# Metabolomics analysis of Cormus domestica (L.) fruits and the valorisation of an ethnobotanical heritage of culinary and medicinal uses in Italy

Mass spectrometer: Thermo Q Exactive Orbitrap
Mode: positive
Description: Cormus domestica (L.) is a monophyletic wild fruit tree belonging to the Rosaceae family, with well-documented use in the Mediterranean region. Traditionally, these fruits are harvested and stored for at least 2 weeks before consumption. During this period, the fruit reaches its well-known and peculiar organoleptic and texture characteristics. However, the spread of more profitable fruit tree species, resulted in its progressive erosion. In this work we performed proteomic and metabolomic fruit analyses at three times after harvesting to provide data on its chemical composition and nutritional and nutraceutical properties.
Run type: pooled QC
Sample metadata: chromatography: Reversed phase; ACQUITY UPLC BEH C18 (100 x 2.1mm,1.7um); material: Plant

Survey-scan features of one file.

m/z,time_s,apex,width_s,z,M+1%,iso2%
278.1596,280,3.0e6,3,1,11,-
402.2329,280,2.2e6,3,1,15,-
407.1883,280,2.2e6,3,1,21,-
299.0889,280,1.3e6,2,-,-,-
181.1220,280,1.2e6,4,-,-,-
416.2120,281,1.8e6,3,1,16,-
421.1675,281,1.7e6,3,1,19,-
193.0494,281,7.4e6,3,1,10,-
410.2620,281,4.0e6,4,1,20,-
378.2358,281,2.8e6,4,1,18,-
355.1019,281,2.4e6,3,1,17,-
377.0838,282,6.3e6,3,1,18,-
251.0887,282,3.9e6,3,1,14,-
356.2539,282,2.8e6,4,1,21,-
274.1645,282,2.4e6,3,1,14,-
209.1533,282,1.7e6,9,1,15,-
246.1333,282,1.1e6,3,-,-,-
453.1174,282,1.2e6,3,-,-,-
211.1301,282,6.5e6,3,1,11,-
153.1271,282,4.9e6,3,1,12,-
249.1095,282,3.6e6,5,1,13,-
245.1857,282,3.6e6,3,1,13,-
272.1853,283,3.5e6,3,1,14,-
244.1540,283,2.4e6,3,-,-,-
300.1802,284,2.8e6,3,1,16,-
277.1044,284,2.4e6,3,1,14,-
272.1489,284,2.0e6,3,1,15,-
325.1390,284,1.4e6,3,-,-,-
605.2197,284,1.1e6,2,1,32,-
255.1222,284,1.1e6,3,-,-,-
471.1832,284,9.5e6,3,1,22,4
287.1486,284,2.3e6,3,1,16,-
221.1144,284,1.5e6,5,-,-,-
173.0286,284,6.9e6,201,-,-,-
285.1306,284,1.6e6,3,-,-,-
253.1405,284,1.1e6,3,-,-,-
263.0887,284,1.1e6,3,-,-,-
213.1091,285,1.8e6,3,-,-,-
411.1984,285,2.0e6,3,1,20,-
389.2165,285,1.3e6,3,-,-,-
